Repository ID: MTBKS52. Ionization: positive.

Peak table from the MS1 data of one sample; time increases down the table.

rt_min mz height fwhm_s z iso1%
15.66 100.081 9.1e0 5 - -
15.66 301.141 6.1e0 3 - -
15.66 159.984 5.1e0 3 - -
15.67 548.531 2.7e1 3 - -
15.67 114.016 1.9e1 3 - -
15.67 100.964 1.5e1 5 - -
15.68 384.356 4.6e1 3 - -
15.68 662.673 1.8e1 6 - -
15.68 570.485 1.1e1 5 - -
15.68 105.954 1.0e1 6 - -
15.68 172.988 8.1e0 5 - -
15.69 101.012 3.4e1 22 - -
15.69 605.598 1.4e1 7 - -
15.69 178.994 1.2e1 6 - -
15.69 670.637 1.2e1 5 - -
15.69 153.967 7.1e0 4 - -
15.69 295.891 7.1e0 4 - -
15.70 578.559 3.7e1 6 - -
15.70 576.550 3.1e1 12 - -
15.70 520.479 2.3e1 3 - -
15.70 632.608 2.0e1 3 - -
15.70 508.491 1.9e1 4 - -
15.70 183.965 1.9e1 10 - -
15.70 302.898 1.7e1 5 - -
15.70 561.533 1.3e1 7 - -
15.70 101.968 9.5e0 7 - -
15.71 676.667 1.8e1 3 - -
15.71 498.510 1.7e1 12 - -
15.71 692.713 1.4e1 3 - -
15.71 443.325 7.1e0 7 - -
15.71 643.606 7.1e0 5 - -
15.72 634.625 3.3e1 3 - -
15.72 554.580 3.2e1 4 - -
15.72 154.977 1.2e1 3 - -
15.72 544.491 7.1e0 3 - -
15.73 186.987 3.7e1 7 - -
15.73 592.584 3.6e1 14 - -
15.73 579.578 2.1e1 9 - -
15.73 482.471 2.1e1 6 - -
15.73 109.522 9.1e0 6 - -
15.74 841.535 3.7e1 6 - -
15.74 568.584 3.1e1 7 - -
15.74 604.600 3.0e1 6 - -
15.75 622.628 2.7e1 9 - -
15.75 170.097 1.0e1 8 - -
15.75 384.354 2.4e1 2 - -
15.75 113.521 1.1e1 3 - -
15.75 149.024 1.0e1 9 - -
15.76 406.338 4.6e1 3 - -
15.76 114.020 2.2e1 4 - -
15.76 553.562 2.0e1 5 - -
15.76 494.148 6.1e0 2 - -
15.77 113.969 2.1e1 9 - -
15.77 528.545 1.5e1 6 - -
15.77 686.656 1.3e1 5 - -
15.77 533.513 9.1e0 4 - -
15.78 562.541 3.5e1 13 - -
15.78 690.684 1.2e1 3 - -
15.78 355.216 7.6e0 4 - -
15.79 576.545 3.3e1 4 - -
15.79 146.983 3.2e1 18 - -
15.79 630.602 1.6e1 4 - -
15.79 114.015 1.5e1 5 - -
15.79 492.451 1.0e1 5 - -
15.79 786.510 9.1e0 7 - -
15.80 595.601 2.1e1 6 - -
15.80 660.624 1.8e1 5 - -
15.80 555.573 1.8e1 6 - -
15.80 506.471 1.4e1 4 - -
15.80 167.993 1.2e1 9 - -
15.80 659.303 6.0e0 5 - -
15.81 625.661 1.4e1 6 - -
15.81 564.555 4.4e1 43 - -
15.81 580.583 3.3e1 5 - -
15.81 610.627 2.3e1 5 - -
15.81 101.968 8.1e0 6 - -
15.82 578.571 4.3e1 24 - -
15.82 606.605 3.7e1 10 - -
15.82 568.574 3.5e1 6 1 52
15.82 524.531 2.6e1 4 - -
15.82 100.964 1.3e1 6 - -
15.83 538.540 3.5e1 11 - -
15.83 548.524 2.8e1 6 - -
15.83 142.993 2.3e1 16 - -
15.83 702.682 1.4e1 7 - -
15.83 117.967 1.2e1 5 - -
15.83 699.642 6.1e0 5 - -
15.84 604.582 3.7e1 4 - -
15.84 620.613 3.1e1 7 1 39
15.84 580.596 3.1e1 3 - -
15.84 145.954 2.6e1 7 - -
15.84 646.617 1.6e1 4 - -
15.84 698.666 1.3e1 5 - -
15.84 341.938 1.1e1 4 - -
15.84 215.128 9.3e0 6 - -
15.85 636.655 3.1e1 4 - -
15.85 575.537 1.7e1 9 - -
15.85 244.895 1.3e1 8 - -
15.85 156.994 1.1e1 4 - -
15.85 504.466 7.1e0 3 - -
15.86 171.151 9.1e0 8 - -
15.86 109.523 7.1e0 4 - -
15.86 246.875 7.1e0 5 - -
15.86 566.567 4.5e1 4 - -
15.86 648.650 2.7e1 17 - -
15.86 588.558 2.3e1 7 - -
15.86 593.592 2.2e1 5 - -
15.86 619.601 1.8e1 7 - -
15.86 672.656 1.5e1 4 - -
15.86 523.510 1.3e1 6 - -
15.87 245.887 2.8e1 7 - -
15.87 634.641 2.8e1 5 - -
15.87 616.580 2.3e1 4 - -
15.87 115.970 1.8e1 5 - -
15.87 539.551 1.7e1 4 - -
15.87 605.588 1.5e1 6 - -
15.87 647.633 1.2e1 4 - -
15.88 538.533 3.3e1 11 - -
15.88 660.645 2.5e1 3 - -
15.88 596.609 2.1e1 3 - -
15.88 102.087 1.2e1 7 - -
15.89 590.571 3.4e1 3 - -
15.89 554.567 3.3e1 5 - -
15.89 384.351 1.7e1 3 - -
15.89 530.471 9.1e0 4 - -
15.90 550.541 3.6e1 4 - -
15.90 406.330 2.6e1 5 - -
15.90 563.537 2.0e1 5 - -
15.90 124.084 8.1e0 5 - -
15.90 124.970 5.1e0 4 - -
15.91 522.506 2.2e1 11 - -
15.91 138.980 1.9e1 7 - -
15.91 595.590 1.9e1 4 - -
15.91 632.618 2.9e1 11 - -
15.91 496.487 2.4e1 8 - -
15.91 574.536 2.3e1 8 - -
15.91 607.603 1.9e1 5 - -
15.91 638.670 1.7e1 6 - -
15.92 616.591 3.2e1 4 - -
15.92 650.650 1.9e1 6 - -
15.92 676.681 1.5e1 5 - -
15.92 612.659 1.5e1 4 - -
15.92 110.965 1.1e1 4 - -
15.92 575.412 8.0e0 7 - -
15.93 608.615 3.2e1 9 - -
15.93 524.521 3.0e1 5 - -
15.93 115.964 1.6e1 3 - -
15.94 186.987 3.9e1 7 - -
15.94 600.559 2.0e1 9 - -
15.94 397.215 5.1e0 5 - -
15.95 578.565 3.6e1 4 - -
15.95 670.627 1.7e1 7 - -
15.95 498.509 1.5e1 4 - -
15.96 145.957 2.5e1 6 - -
15.96 534.507 2.4e1 6 - -
15.96 565.556 1.9e1 11 - -
15.96 165.998 1.8e1 6 - -
15.96 577.545 1.8e1 4 - -
15.96 626.656 1.0e1 4 - -
15.96 666.586 5.1e0 6 - -
15.97 413.272 2.2e1 6 - -
15.97 651.660 1.8e1 5 - -
15.97 692.702 1.2e1 9 - -
15.97 712.674 1.0e1 4 - -
15.97 714.683 1.0e1 5 - -
15.97 112.518 3.5e1 4 - -
15.97 676.695 2.1e1 4 - -
15.98 115.970 2.0e1 4 - -
15.98 482.483 1.6e1 5 - -
15.98 301.145 1.1e1 5 - -
15.98 698.659 1.0e1 4 - -
15.98 117.962 9.1e0 4 - -
15.99 566.566 4.6e1 27 - -
15.99 590.578 3.9e1 4 - -
15.99 630.605 2.2e1 5 - -
16.00 552.565 3.5e1 6 - -
16.00 618.600 3.4e1 21 - -
16.00 275.283 3.1e1 5 - -
16.00 536.526 2.9e1 14 - -
16.00 582.602 2.9e1 7 - -
16.00 635.636 1.4e1 6 - -
16.00 559.503 1.1e1 3 - -
16.00 124.088 7.1e0 4 - -
16.01 580.580 4.1e1 7 - -
16.01 410.237 3.4e1 5 - -
16.01 524.517 3.0e1 4 - -
16.02 552.556 3.2e1 14 - -
16.02 310.816 2.7e1 2 - -
16.02 606.604 3.8e1 7 - -
16.02 145.961 3.2e1 7 - -
16.02 594.589 2.9e1 4 - -
16.02 524.508 2.8e1 5 - -
16.02 621.614 2.6e1 3 - -
16.02 493.272 9.8e0 5 - -
16.02 391.286 9.1e0 4 - -
16.02 470.468 7.5e0 6 - -
16.03 562.530 3.1e1 6 - -
16.03 182.198 2.1e1 4 - -
16.04 112.520 3.6e1 14 - -
16.04 622.631 2.5e1 8 - -
16.04 494.824 2.1e1 7 - -
16.04 610.628 2.0e1 4 - -
16.04 644.604 1.9e1 4 - -
16.04 512.520 1.7e1 3 - -
16.04 101.009 1.5e1 6 - -
16.04 649.657 1.5e1 4 - -
16.04 157.086 1.4e1 4 - -
16.05 592.585 4.2e1 11 - -
16.05 510.505 2.4e1 5 - -
16.05 498.503 2.4e1 6 - -
16.05 605.597 2.0e1 4 - -
16.05 241.889 1.9e1 3 - -
16.05 676.674 1.6e1 2 - -
16.05 102.090 1.1e1 4 - -
16.06 576.559 3.5e1 7 - -
16.06 539.538 2.1e1 13 - -
16.06 569.584 1.5e1 5 - -
16.06 532.482 1.0e1 5 - -
16.06 137.965 9.2e0 7 - -
16.06 114.015 8.9e0 4 - -
16.07 650.670 2.2e1 5 - -
16.07 653.674 7.1e0 6 - -
16.08 453.789 2.7e1 21 - -
16.08 284.290 1.8e1 7 - -
16.08 526.549 1.8e1 4 - -
16.08 586.535 1.3e1 5 - -
16.08 183.958 1.1e1 4 - -
16.08 215.136 1.0e1 3 - -
16.08 518.476 6.7e0 3 - -
16.08 594.599 3.6e1 5 - -
16.08 136.025 1.6e1 6 - -
16.08 603.572 1.2e1 5 - -
16.08 573.504 9.6e0 5 - -
16.09 632.611 3.0e1 5 - -
16.09 674.667 1.8e1 5 - -
16.09 631.623 1.2e1 4 - -
16.10 588.561 2.5e1 12 - -
16.10 569.602 1.9e1 5 - -
16.10 637.668 1.6e1 9 - -
16.10 484.486 9.1e0 4 - -
16.11 146.985 4.2e1 16 - -
16.11 638.667 2.8e1 4 - -
16.11 525.520 1.3e1 4 - -
16.11 443.340 1.0e1 5 - -
16.12 568.574 3.3e1 10 - -
16.12 536.513 3.0e1 7 - -
16.12 406.339 1.9e1 3 - -
16.12 496.490 1.8e1 5 - -
16.12 642.620 1.7e1 4 - -
16.13 593.591 2.5e1 3 - -
16.13 676.673 2.0e1 3 - -
16.13 597.631 1.5e1 8 - -
16.13 700.668 1.5e1 2 - -
16.13 603.583 1.5e1 6 - -
16.13 547.500 1.1e1 5 - -
16.13 653.683 7.1e0 3 - -
16.13 690.685 1.4e1 4 - -
16.13 665.693 7.1e0 6 - -
16.14 223.995 4.7e1 4 - -
16.14 576.551 2.8e1 8 - -
16.14 536.537 2.4e1 6 - -
16.14 577.555 1.8e1 3 - -
16.14 644.620 1.7e1 5 - -
16.14 115.968 1.7e1 6 - -
16.14 124.091 1.3e1 2 - -
16.14 689.695 9.1e0 6 - -
16.14 178.997 5.1e0 6 - -
16.15 620.617 3.7e1 7 - -
16.15 550.545 3.0e1 11 - -
16.15 102.128 3.0e1 18 - -
16.15 510.506 2.1e1 10 - -
16.15 142.989 2.0e1 8 - -
16.15 686.665 1.5e1 6 - -
16.15 429.297 6.1e0 3 - -
16.16 243.891 4.2e1 5 - -
16.16 592.588 3.8e1 3 - -
16.16 606.598 3.7e1 3 - -
16.16 250.182 3.0e1 6 - -
16.16 618.603 3.0e1 3 - -
16.16 660.628 2.4e1 8 - -
16.16 520.500 1.8e1 6 - -
16.16 105.958 1.4e1 9 - -
16.16 217.104 1.4e1 4 - -
16.17 562.532 2.7e1 6 - -
16.17 581.591 2.1e1 3 - -
16.17 358.315 2.1e1 4 - -
16.17 226.214 1.4e1 4 - -
16.17 670.629 1.1e1 5 - -
16.17 665.677 8.5e0 7 - -
16.18 290.212 4.4e1 4 - -
16.18 594.592 4.1e1 8 - -
16.18 570.591 1.2e1 3 - -
16.18 114.015 8.1e0 3 - -
16.19 604.585 3.2e1 9 - -
16.19 149.029 1.7e1 4 - -
16.19 500.536 7.1e0 3 - -
16.19 698.696 6.1e0 5 - -
16.19 113.018 2.5e1 15 - -
16.19 584.628 8.1e0 5 - -
16.19 441.335 8.1e0 5 - -
16.20 524.522 3.2e1 14 - -
16.20 630.597 2.7e1 8 - -
16.20 616.587 2.6e1 9 - -
16.20 548.514 2.4e1 5 - -
16.20 142.995 1.5e1 7 - -
16.20 595.601 1.4e1 5 - -
16.21 578.571 4.4e1 21 1 42
16.21 588.544 2.2e1 8 - -
16.21 715.197 1.6e1 3 - -
16.21 352.317 5.1e0 3 - -
16.22 223.994 3.3e1 2 - -
16.22 576.544 2.5e1 4 - -
16.22 560.532 2.2e1 3 - -
16.22 553.564 1.6e1 3 - -
16.22 619.605 1.6e1 5 - -
16.22 229.146 8.1e0 4 - -
16.23 243.890 4.2e1 15 - -
16.23 110.018 2.5e1 12 - -
16.23 101.511 1.6e1 6 - -
16.23 506.466 1.2e1 5 - -
16.23 142.104 7.1e0 5 - -
16.24 648.644 2.4e1 13 - -
16.24 496.487 1.9e1 5 - -
16.24 113.965 1.7e1 6 - -
16.24 399.317 1.6e1 8 - -
16.24 115.972 1.1e1 3 - -
16.24 636.650 3.8e1 7 - -
16.24 592.588 3.4e1 2 - -
16.24 650.672 2.0e1 4 - -
16.24 577.557 1.4e1 4 - -
16.24 521.474 1.2e1 6 - -
16.24 704.701 1.1e1 6 - -
16.25 634.149 3.6e1 3 - -
16.25 494.481 1.7e1 8 3 76
16.25 217.111 1.7e1 4 - -
16.26 552.549 3.7e1 7 - -
16.26 582.600 3.1e1 10 - -
16.26 590.566 3.0e1 6 - -
16.26 622.631 2.8e1 6 - -
16.26 112.084 1.1e1 3 - -
16.27 604.588 2.8e1 5 - -
16.27 646.635 2.5e1 5 - -
16.27 102.087 1.9e1 5 - -
16.28 143.962 4.5e1 13 - -
16.28 337.334 3.3e1 4 - -
16.28 568.581 3.0e1 5 - -
16.28 562.542 2.0e1 10 - -
16.28 572.516 1.2e1 2 - -
16.28 559.502 1.1e1 4 - -
16.28 575.550 1.0e1 6 - -
16.28 320.304 1.0e1 4 - -
16.29 245.883 1.9e1 5 - -
16.29 494.810 1.8e1 8 - -
16.29 100.016 1.6e1 11 - -
16.29 101.507 1.1e1 5 - -
16.29 486.499 9.1e0 6 - -
16.29 149.928 7.1e0 4 - -
16.30 678.672 1.0e1 5 - -
16.30 540.552 2.7e1 5 - -
16.30 636.638 2.5e1 3 - -
16.30 605.585 1.8e1 8 - -
16.30 259.158 1.3e1 2 - -
16.30 649.646 1.3e1 4 - -
16.31 634.635 2.3e1 8 - -
16.31 650.645 2.3e1 4 - -
16.31 718.714 7.1e0 6 - -
16.32 580.576 3.6e1 4 - -
16.32 223.996 2.9e1 6 - -
16.32 520.481 1.3e1 6 - -
16.32 171.155 1.2e1 6 - -
16.32 393.302 1.0e1 8 - -
16.33 580.586 4.1e1 18 - -
16.33 662.668 2.0e1 11 - -
16.33 182.193 1.8e1 12 - -
16.33 496.492 1.5e1 4 - -
16.33 601.549 1.5e1 4 - -
16.33 657.630 8.1e0 5 - -
16.34 620.609 3.1e1 3 - -
16.34 927.227 1.1e1 5 - -
16.34 677.676 7.1e0 3 - -
16.35 606.606 3.5e1 8 - -
16.35 590.577 2.8e1 7 - -
16.35 591.568 1.4e1 5 - -
16.35 494.470 1.3e1 4 - -
16.35 136.026 1.2e1 3 - -
16.35 716.224 6.7e0 7 - -
16.35 550.540 3.8e1 9 - -
16.35 102.132 3.5e1 12 - -
16.35 568.588 3.1e1 5 - -
16.35 636.648 2.8e1 7 - -
16.35 544.487 1.4e1 5 - -
16.35 484.464 5.5e0 3 - -
16.36 670.625 1.0e1 4 - -
16.36 286.913 9.1e0 4 - -
16.37 526.542 2.3e1 7 - -
16.37 628.596 1.4e1 6 - -
16.37 546.490 1.2e1 5 - -
16.37 113.968 1.2e1 5 - -
16.37 140.958 1.0e1 4 - -
16.38 576.559 2.1e1 16 - -
